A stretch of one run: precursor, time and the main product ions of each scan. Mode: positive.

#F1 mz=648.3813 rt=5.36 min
86.0960   4, 136.0745   5, 200.1388   4, 202.0812   4, 217.1312   5, 229.1535   100
230.1543   9, 287.1752   4, 315.1616   13, 357.1729   10, 383.2361   6, 428.2480   10
429.2472   4, 442.2715   5, 467.2712   6, 470.2608   10, 471.2605   3, 485.2657   6
570.3655   6, 580.3337   4, 598.3478   8, 640.3697   5

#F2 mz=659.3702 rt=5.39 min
129.1031   8, 177.0917   8, 187.1078   9, 202.0811   11, 221.1288   25, 225.0963   7
229.1243   11, 229.1547   100, 249.1293   8, 251.0865   9, 258.1429   12, 315.1676   11
403.1700   8, 428.2528   7, 470.2751   7, 485.2675   6, 539.6516   7, 561.5080   6
598.3604   7, 609.6399   9, 620.6028   6, 659.3648   11

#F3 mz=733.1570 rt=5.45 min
120.0799   20, 136.0743   15, 159.0935   11, 184.0726   58, 185.0848   24, 200.1371   38
201.0860   19, 214.1123   11, 237.1179   16, 258.1450   14, 331.1575   11, 339.2809   11
404.2053   12, 434.1552   11, 549.9496   12, 658.1354   13, 674.2184   12, 710.8701   13
716.9910   13, 728.8912   22, 731.3745   12, 733.1616   100

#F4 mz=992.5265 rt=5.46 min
136.0711   11, 284.1263   13, 383.1933   16, 401.2018   100, 402.2054   22, 407.1570   14
415.2202   16, 472.1917   9, 502.2511   24, 520.2009   8, 589.2758   23, 590.2867   12
837.4685   11, 843.0349   7, 868.4787   11, 872.4359   8, 874.4093   10, 878.7037   8
924.4694   7, 939.0049   8, 939.6805   7, 989.8961   7

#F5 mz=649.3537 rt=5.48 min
86.0978   19, 129.1017   10, 132.1067   10, 136.0713   13, 185.0927   13, 203.1029   17
207.1110   10, 217.1366   100, 218.1426   14, 231.0981   13, 245.1329   22, 315.1597   20
326.1805   10, 341.1539   10, 344.1781   14, 434.7477   13, 547.5753   10, 558.3157   10
571.3217   17, 588.3118   10, 610.8839   10, 626.6968   11

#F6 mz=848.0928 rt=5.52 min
120.0825   14, 153.0568   13, 331.2390   12, 345.1938   12, 397.1946   10, 401.1849   10
515.2757   11, 546.7844   10, 570.3450   10, 651.3589   11, 679.3751   11, 685.3631   10
697.6462   10, 706.0174   12, 768.3781   12, 779.0150   12, 779.7125   10, 797.7253   10
808.0002   26, 835.8080   12, 845.5938   12, 848.0885   100

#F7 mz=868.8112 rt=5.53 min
175.0937   20, 203.0844   45, 260.1039   53, 345.1956   67, 373.1895   100, 374.1936   23
504.2284   46, 505.2278   22, 660.3568   19, 703.3755   34, 737.8835   15, 775.4318   18
794.9037   15, 804.0652   15, 804.3983   32, 814.1114   23, 842.0894   18, 865.4739   40
865.8038   24, 866.1252   29, 866.4662   26, 868.8054   15

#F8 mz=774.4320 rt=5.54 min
86.0969   27, 184.0711   30, 215.1396   16, 227.1723   16, 242.1500   18, 243.1351   100
244.1356   23, 261.1463   80, 355.2306   17, 415.2156   13, 484.2738   30, 487.3154   20
587.8210   18, 616.3504   19, 644.3646   25, 644.8739   21, 647.3394   30, 657.3645   18
709.8857   13, 760.4213   45, 761.4257   14, 771.6032   18

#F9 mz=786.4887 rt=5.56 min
120.0825   19, 184.0705   33, 235.1104   10, 284.1913   13, 294.1016   13, 367.2435   10
374.2187   14, 397.2852   13, 521.2870   11, 603.5389   22, 604.5397   10, 605.5540   100
606.5675   13, 669.8143   11, 689.4083   10, 690.7574   12, 740.0529   10, 755.0604   10
764.6569   11, 771.4807   12, 784.5843   10, 786.4866   47

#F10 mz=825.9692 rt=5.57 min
129.1042   15, 234.1250   26, 262.1201   8, 306.1489   26, 390.1857   12, 434.2443   94
435.2446   16, 519.2226   23, 547.3222   41, 548.3302   9, 646.3956   34, 666.2899   16
695.9249   8, 738.9108   8, 739.4211   17, 759.4849   26, 760.4876   13, 767.9341   17
779.3829   20, 817.4572   9, 823.9529   8, 825.9633   100

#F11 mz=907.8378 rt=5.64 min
187.1398   8, 221.0887   8, 258.1456   8, 337.2426   9, 414.2995   9, 503.2420   8
605.5388   8, 627.5467   22, 629.5489   8, 661.3174   9, 709.7684   10, 736.3540   8
771.2499   9, 784.8738   10, 809.2238   10, 818.5643   9, 850.4982   13, 862.2651   9
877.6398   10, 897.2072   9, 899.9479   8, 907.8380   100

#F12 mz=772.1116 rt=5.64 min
136.0737   8, 143.1179   10, 184.0738   100, 185.0750   7, 215.1384   9, 243.1408   9
246.1430   26, 359.2502   8, 456.2753   7, 505.7748   8, 572.0065   7, 581.3000   14
637.3570   8, 637.8464   8, 683.3909   9, 693.8840   10, 696.3916   7, 750.9355   9
762.4156   9, 768.4197   8, 768.7667   7, 769.4101   10

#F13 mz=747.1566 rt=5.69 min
136.0746   9, 137.0815   9, 154.0014   8, 184.0716   100, 185.0745   10, 245.1472   8
283.1259   31, 315.6803   7, 435.7910   7, 461.2587   7, 489.2653   9, 497.7462   7
583.3445   8, 605.5471   52, 606.5535   46, 714.8685   7, 719.7175   8, 730.4724   10
743.4095   11, 743.6672   27, 744.5900   23, 745.5933   25

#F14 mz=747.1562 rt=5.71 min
182.0835   11, 184.0726   100, 185.0756   17, 258.1418   13, 274.2745   10, 283.1311   24
371.2392   8, 405.1880   7, 593.1288   7, 605.5438   42, 606.5548   29, 607.5551   9
610.3214   8, 650.9536   7, 653.6937   7, 719.5430   10, 720.2263   10, 732.2273   10
743.4033   9, 743.9043   11, 744.5913   53, 745.6030   34

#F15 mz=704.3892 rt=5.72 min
129.1005   4, 182.0785   3, 184.0731   100, 185.0788   12, 217.1386   18, 217.1659   4
231.0922   5, 245.1286   9, 263.1357   3, 339.2845   17, 340.2934   5, 364.2584   4
369.1918   3, 466.2896   3, 467.2708   3, 503.2460   3, 646.1834   3, 671.3539   4
690.1595   3, 701.4254   4, 702.5609   4, 704.3853   21

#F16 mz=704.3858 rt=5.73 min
86.0968   5, 120.0781   5, 184.0733   100, 185.0742   8, 217.1367   10, 245.1282   4
339.2889   16, 364.2551   3, 466.2737   4, 561.5118   4, 671.3364   3, 701.5560   4
704.3865   20

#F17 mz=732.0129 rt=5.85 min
136.0757   31, 184.0733   100, 233.0948   22, 269.1133   28, 337.2716   34, 338.2794   22
339.2890   52, 340.2911   16, 362.1366   15, 392.2926   20, 425.2116   25, 462.2960   13
482.7075   15, 493.7517   19, 512.2495   24, 604.2724   13, 604.7769   13, 605.2661   14
605.7664   23, 659.3146   58, 660.3199   13, 661.3069   35

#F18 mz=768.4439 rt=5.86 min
173.1265   8, 184.0736   100, 187.1424   18, 201.1220   10, 212.1483   7, 215.1365   10
253.1817   9, 327.2187   9, 393.2236   12, 403.2028   9, 441.2066   7, 498.2672   13
506.3143   7, 516.2849   21, 586.5345   10, 619.3975   9, 649.8853   10, 650.3906   10
664.4012   9, 732.3796   8, 761.9136   12, 768.4519   26

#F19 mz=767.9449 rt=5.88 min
86.0946   9, 120.0817   13, 184.0733   100, 185.0745   17, 187.1425   12, 217.1362   10
232.1115   10, 237.1216   18, 277.1261   9, 288.2547   11, 367.1438   15, 377.2069   9
425.2186   14, 512.2618   9, 516.2865   13, 625.5112   10, 649.8939   20, 658.3829   11
662.3174   11, 703.1986   9, 732.4641   11, 767.9338   27

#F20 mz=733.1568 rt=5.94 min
120.0806   7, 184.0728   100, 185.0751   4, 211.0936   4, 326.1708   4, 337.2658   4
339.2866   25, 340.2990   4, 392.2930   9, 393.2935   5, 454.1931   5, 542.3065   4
588.2169   4, 589.5555   7, 590.5609   4, 591.5633   6, 592.5999   4, 658.8688   4
689.4576   4, 694.1199   4, 731.6083   11, 733.1556   17

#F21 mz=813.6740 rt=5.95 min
136.0727   6, 184.0737   100, 201.1279   4, 233.0904   4, 264.1426   4, 292.1025   7
336.1034   3, 340.2889   6, 494.7517   4, 606.5474   4, 616.8243   3, 627.5267   6
628.5484   4, 629.5483   5, 630.5599   12, 631.5294   4, 677.3973   4, 684.9521   5
732.8978   7, 805.8137   3, 810.5871   7, 813.6843   19

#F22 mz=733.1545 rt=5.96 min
184.0732   100, 185.0781   11, 337.2767   6, 338.2732   6, 339.2869   30, 392.2911   16
554.3350   6, 564.8488   4, 577.6246   4, 588.5405   6, 589.5563   6, 590.5441   8
591.5557   6, 592.5897   6, 593.5762   4, 631.6102   5, 694.9091   5, 706.6512   5
714.6003   6, 728.1511   5, 731.5891   9, 733.1634   17

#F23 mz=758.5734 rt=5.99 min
86.0954   10, 136.0796   5, 138.0559   12, 143.1165   4, 168.0686   10, 184.0738   100
185.0791   8, 185.1016   5, 186.0734   7, 204.0892   11, 209.0749   4, 264.2659   30
265.2670   5, 274.0903   14, 282.2730   4, 292.1076   5, 366.1388   11, 520.5035   9
570.2925   4, 586.7188   4, 681.3745   4, 758.5695   7

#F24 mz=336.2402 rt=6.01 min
84.0851   18, 87.0531   6, 111.0910   10, 115.0541   5, 121.0980   5, 123.1087   7
129.1031   100, 130.0980   5, 141.1080   8, 151.0874   5, 165.1469   5, 167.0876   6
179.1004   5, 186.1252   14, 196.1283   6, 209.1584   5, 224.1789   7, 243.1439   13
254.2192   7, 263.0987   5, 280.2752   5, 291.1628   5

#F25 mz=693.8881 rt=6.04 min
120.0806   12, 129.1043   13, 172.0739   11, 184.0766   32, 228.1822   12, 354.2304   14
388.1033   13, 396.2480   11, 409.0337   11, 414.0314   12, 414.2567   11, 447.1761   12
466.7844   23, 505.7255   13, 556.3087   12, 649.5331   12, 666.2977   15, 680.8416   12
681.8855   12, 688.7712   14, 691.3710   12, 693.8903   100

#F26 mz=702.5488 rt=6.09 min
184.0729   100, 185.0761   6, 217.1374   4, 339.2883   23, 340.2885   4, 364.2576   6
561.5161   5, 702.5492   4

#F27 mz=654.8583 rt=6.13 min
101.0693   34, 120.0809   67, 165.1050   22, 187.1441   100, 188.1479   19, 215.1398   63
242.1485   24, 247.1445   19, 276.1365   37, 315.2032   15, 343.1941   52, 344.2047   15
437.1914   78, 438.1977   28, 447.1816   14, 461.2539   16, 575.3272   63, 576.3341   20
590.2930   14, 609.3292   15, 626.3227   18, 631.8454   22

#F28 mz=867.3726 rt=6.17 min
119.0857   3, 187.1419   5, 215.1397   3, 264.2672   3, 343.1992   3, 437.1905   13
453.1674   100, 454.1690   21, 455.1682   10, 456.1680   3, 604.5309   3, 605.5458   4

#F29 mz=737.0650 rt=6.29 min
136.0763   55, 161.0907   61, 184.0730   36, 243.1073   62, 243.1335   47, 249.1583   67
277.1541   90, 314.1456   45, 332.1530   37, 348.1910   41, 356.2209   31, 403.1898   54
419.2269   53, 516.2734   34, 518.2960   100, 595.8252   56, 596.3304   49, 631.3793   32
645.3216   29, 669.3530   51, 725.8920   40, 726.3967   31

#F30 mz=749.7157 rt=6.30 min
136.0757   38, 182.0807   13, 184.0727   86, 185.0742   14, 249.1587   95, 250.1607   21
274.0856   11, 277.1537   50, 278.1596   14, 348.1920   16, 349.1902   13, 361.2711   48
362.2756   17, 387.2912   22, 392.2901   13, 419.2254   13, 518.2899   14, 605.5466   100
606.5492   72, 607.5627   11, 746.5906   43, 749.7164   39

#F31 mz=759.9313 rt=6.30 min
138.0529   6, 168.0652   15, 184.0728   100, 185.0742   13, 204.0885   17, 232.0789   5
256.0787   6, 264.2663   10, 274.0899   43, 275.0905   8, 292.1026   25, 339.2885   5
366.1388   42, 367.1583   6, 502.4937   10, 520.5120   20, 521.5140   11, 615.5665   5
617.5761   6, 657.2211   8, 693.8843   5, 717.9254   5

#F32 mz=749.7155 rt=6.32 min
136.0740   22, 182.0819   9, 184.0725   71, 186.0739   9, 249.1596   50, 277.1512   38
283.1260   17, 343.1978   11, 348.1955   10, 359.2560   11, 361.2727   47, 362.2822   11
366.1482   13, 392.2926   11, 605.5484   100, 606.5541   55, 607.5170   9, 607.5624   25
611.5414   10, 746.5934   17, 747.5975   15, 749.7085   11

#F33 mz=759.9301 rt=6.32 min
136.0762   10, 138.0538   5, 184.0720   100, 185.0734   9, 187.1408   6, 204.0869   15
264.2629   3, 274.0925   26, 275.0937   8, 283.1302   4, 292.0996   10, 337.2806   3
339.2853   5, 366.1382   19, 520.5019   16, 521.5187   4, 577.5235   6, 615.5685   5
617.5720   3, 657.2308   7, 683.5648   3, 694.1391   4

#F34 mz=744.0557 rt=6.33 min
184.0721   100, 185.0815   5, 601.5195   4, 603.5351   5, 605.5454   37, 606.5541   13

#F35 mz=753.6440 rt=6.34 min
101.0690   17, 104.0510   14, 120.0674   21, 136.0749   100, 187.1454   35, 215.1367   34
267.1082   19, 283.1280   48, 337.2719   23, 343.1968   37, 361.2712   100, 362.2766   17
387.2877   12, 389.3051   12, 392.2870   20, 414.1671   14, 484.2791   11, 525.7938   11
611.5384   11, 613.5513   62, 614.5553   22, 750.5450   15

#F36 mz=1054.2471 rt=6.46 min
341.1462   4, 358.1719   100, 359.1746   12, 360.1768   6, 471.2581   4, 472.2641   4
520.3390   5, 1054.2552   15

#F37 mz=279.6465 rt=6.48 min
86.0984   28, 95.0893   30, 98.9805   34, 103.0521   29, 104.1071   37, 112.9949   30
125.0003   73, 133.0619   49, 153.0220   29, 162.9478   29, 181.0215   100, 184.0737   89
190.9676   53, 198.9659   92, 216.9763   43, 228.9762   59, 231.9639   29, 239.0130   40
240.0946   45, 249.9871   30, 258.0388   42, 278.1125   28

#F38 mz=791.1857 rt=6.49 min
184.0725   23, 212.1011   3, 341.1414   4, 352.2891   4, 358.1739   12, 520.3457   3
603.5319   17, 604.5340   11, 605.5486   100, 606.5513   52, 607.5562   14, 788.6131   7
788.6532   3, 789.6152   4

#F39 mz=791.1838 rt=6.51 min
184.0732   20, 352.2842   4, 358.1688   13, 603.5321   22, 604.5379   8, 605.5485   100
606.5487   41, 607.5544   11, 788.6171   5, 789.6155   4

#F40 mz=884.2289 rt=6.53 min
136.0748   9, 337.2816   10, 341.1446   23, 358.1681   62, 359.1559   9, 359.3138   8
360.1676   13, 467.2065   9, 479.2986   8, 500.2771   12, 527.2410   11, 603.5355   39
604.5412   19, 605.5399   19, 606.5488   12, 627.5308   100, 628.5353   11, 673.4381   8
677.3973   8, 757.5535   8, 803.9156   8, 847.9679   9

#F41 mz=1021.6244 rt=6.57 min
104.1068   5, 184.0741   10, 520.3386   100, 521.3420   28, 522.3473   7, 542.3192   11
543.3229   5, 544.3396   10, 545.3494   3

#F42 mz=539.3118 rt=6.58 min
104.1071   35, 184.0711   7, 337.2681   6, 483.2448   100, 484.2473   6, 497.1855   3
502.3232   5, 539.3089   7

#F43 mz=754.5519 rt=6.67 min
86.0981   4, 87.0562   4, 133.0995   5, 184.0733   64, 260.1957   5, 268.2238   9
337.2732   5, 361.2716   9, 362.2805   5, 373.2805   4, 382.2682   37, 383.2717   10
389.3062   3, 392.2892   5, 459.2427   4, 467.3578   11, 495.3550   15, 496.3419   4
518.3283   4, 613.5546   9, 614.5600   4, 754.5444   100

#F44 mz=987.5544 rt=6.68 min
184.0734   10, 339.2874   5, 341.1474   6, 358.1726   72, 359.1719   21, 399.1915   4
466.2936   6, 471.2599   17, 480.3068   4, 496.3390   100, 497.3398   6, 506.3604   5
518.3211   32, 519.3278   9, 530.3179   5, 534.2880   4, 609.3332   4, 728.5760   5
729.7509   4, 733.1713   5, 927.5239   5, 985.5242   8

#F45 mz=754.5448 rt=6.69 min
87.0525   3, 147.1136   4, 184.0745   30, 200.1395   3, 242.1842   2, 260.1964   11
268.2259   10, 337.2750   3, 339.2904   3, 361.2747   7, 363.2872   4, 373.2762   3
382.2699   31, 383.2733   8, 467.3614   10, 468.3630   6, 487.3313   2, 495.3540   15
496.3540   6, 608.4307   2, 613.5508   3, 754.5446   100

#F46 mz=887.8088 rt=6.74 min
161.0926   9, 283.0256   5, 300.2885   5, 301.2968   5, 339.2921   4, 341.3028   10
342.3061   4, 454.2903   24, 455.2941   6, 548.5474   19, 549.5363   6, 606.5479   5
627.5311   100, 628.5374   37, 629.5500   45, 630.5496   13, 689.6806   4, 815.1214   5
821.9314   6, 834.4244   4, 872.6478   7, 873.6350   7

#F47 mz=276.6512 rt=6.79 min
104.1013   17, 124.9974   13, 130.9998   19, 136.9297   12, 149.0134   11, 154.9379   9
158.0422   11, 167.0670   8, 172.9547   8, 180.9532   12, 184.0731   100, 184.1018   14
185.0689   13, 190.9613   22, 192.9577   12, 195.9458   7, 198.9637   8, 208.0007   8
208.9729   15, 211.9684   8, 216.9777   44, 228.9756   16

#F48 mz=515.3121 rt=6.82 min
86.0963   5, 104.1079   14, 146.9814   7, 313.2729   6, 459.2461   100, 460.2489   5
478.3262   5, 515.3137   6

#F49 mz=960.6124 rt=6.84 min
146.9819   4, 168.0704   5, 184.0727   24, 198.0513   5, 323.1713   3, 339.2892   100
340.2908   25, 366.1403   7, 480.3073   37, 481.3254   5, 485.2666   7, 496.3385   5
522.3572   19, 523.3511   16, 524.2914   7, 529.2372   4, 544.3340   36, 545.3354   15
593.8145   5, 740.4268   4, 830.4781   6, 837.9813   4

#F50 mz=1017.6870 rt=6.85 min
104.1077   4, 184.0726   72, 339.2871   6, 340.2906   4, 480.3094   5, 484.2744   4
496.3389   85, 497.3406   25, 498.3457   9, 510.3643   4, 522.3555   100, 523.3568   34
524.2820   4, 524.3695   10, 525.2957   3, 544.3372   26, 545.3373   9, 657.2293   6
866.4683   3, 1017.6898   52

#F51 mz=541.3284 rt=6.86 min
86.0979   4, 95.0837   4, 104.1054   4, 146.9819   36, 164.9943   5, 184.0729   26
240.0977   5, 265.2492   3, 266.0809   4, 339.2887   48, 340.2903   9, 361.2820   3
372.1891   5, 457.2013   5, 475.2099   17, 476.2242   4, 485.2607   100, 486.2609   6
504.3537   4, 522.3531   7, 523.3534   4, 541.3251   12

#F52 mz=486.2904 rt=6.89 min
98.9845   17, 107.0839   3, 120.0847   3, 123.0418   5, 155.0090   15, 239.2332   3
313.2729   100, 313.3662   3, 314.2764   28, 315.2785   4, 405.2193   4

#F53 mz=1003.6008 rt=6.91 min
184.0729   22, 185.0782   4, 339.2885   35, 340.2930   10, 419.2555   4, 462.2968   22
463.2920   6, 480.3076   100, 481.3098   22, 482.3579   14, 483.3521   5, 504.3367   4
522.3522   81, 523.3532   23, 524.2850   6, 524.3607   6

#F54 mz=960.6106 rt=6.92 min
339.2879   32, 340.2926   6, 419.2563   3, 462.2952   17, 463.2989   5, 480.3063   100
481.3098   28, 482.3582   67, 483.3623   15

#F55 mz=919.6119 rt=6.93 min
104.1067   5, 266.2837   5, 339.2893   46, 340.2914   9, 419.2562   5, 420.2548   3
420.2881   5, 438.2948   41, 439.2990   12, 440.3089   4, 462.2962   20, 463.2991   4
480.3062   100, 481.3095   27, 482.3585   94, 483.3617   26, 504.3399   5, 544.3372   4

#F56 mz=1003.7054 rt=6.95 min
104.1064   6, 184.0710   4, 482.3563   51, 483.3592   13, 522.3511   100, 523.3553   28
524.3563   5, 1003.7023   25

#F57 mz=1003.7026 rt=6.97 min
104.1071   8, 184.0722   7, 480.3433   65, 481.3467   16, 482.3578   27, 483.3612   6
504.3439   4, 522.3533   100, 523.3573   28, 524.3584   5, 544.3362   4, 1001.6904   28
1003.7014   17

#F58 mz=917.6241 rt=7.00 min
141.0889   6, 184.0704   12, 274.0867   7, 284.2988   7, 339.2891   36, 365.3043   8
420.2788   13, 438.2948   37, 462.2945   15, 480.3383   100, 481.3384   23, 482.3076   9
482.3597   12, 503.3188   9, 522.3561   16, 523.3593   8, 544.3369   23, 545.3397   13
623.3671   6, 655.5637   20, 656.5672   10, 657.5963   6

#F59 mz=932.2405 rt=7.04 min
184.0700   6, 199.1372   5, 312.1198   5, 448.3283   8, 466.3251   100, 467.3312   15
470.3138   5, 504.1691   6, 522.3484   13, 544.3450   14, 594.3643   10, 651.8394   6
655.5637   13, 685.8619   6, 704.2919   10, 733.4437   5, 734.8901   6, 834.8481   5
864.4164   6, 908.9532   6, 930.4709   5, 932.2386   19

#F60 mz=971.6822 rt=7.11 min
104.1062   6, 365.3046   4, 464.3105   8, 506.3239   10, 506.3566   10, 507.3572   4
508.3745   100, 509.3779   28, 510.3542   13

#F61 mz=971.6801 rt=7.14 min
184.0719   7, 263.2531   5, 264.2656   29, 265.2722   9, 366.1305   7, 464.3197   11
465.3191   6, 506.3587   100, 507.3638   24, 508.3746   48, 509.3853   13, 510.3600   13
528.3474   7, 570.3576   7, 612.6025   7, 628.6053   6, 630.6176   31, 631.6168   16
632.6249   14, 823.4415   4, 954.7580   5, 955.7269   5

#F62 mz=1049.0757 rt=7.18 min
341.3057   22, 452.3135   100, 453.3123   20, 464.3111   46, 465.3141   12, 509.3835   10
526.3043   14, 555.2987   9, 612.8693   9, 721.9163   10, 728.5521   11, 729.5599   9
780.5519   12, 792.5861   14, 872.4603   17, 873.4612   11, 904.7651   10, 985.5433   9
986.5167   9, 988.5408   11, 997.7731   12, 1049.0790   21

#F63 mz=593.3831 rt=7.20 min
104.1088   21, 153.0911   11, 184.0728   28, 200.1376   44, 211.2009   27, 260.1986   45
268.2252   73, 285.1624   18, 314.1286   12, 319.1415   48, 319.2233   12, 335.2104   11
382.2660   100, 402.7583   14, 451.3367   15, 467.3483   15, 468.3610   18, 495.3502   14
544.3420   76, 545.2964   19, 545.3335   12, 577.1388   41

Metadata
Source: Homo sapiens
Instrument: maXis
Study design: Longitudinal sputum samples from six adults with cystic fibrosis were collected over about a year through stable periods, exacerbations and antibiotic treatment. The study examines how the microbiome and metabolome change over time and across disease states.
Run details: method: Bruker maXis Impact II, C18 reversed-phase LC-MS/MS; clinical group: cystic fibrosis; extract: ethyl acetate and methanol; material: sputum
Dataset: Longitudinal CF Sputum Samples
Tags: Cystic Fibrosis
MassIVE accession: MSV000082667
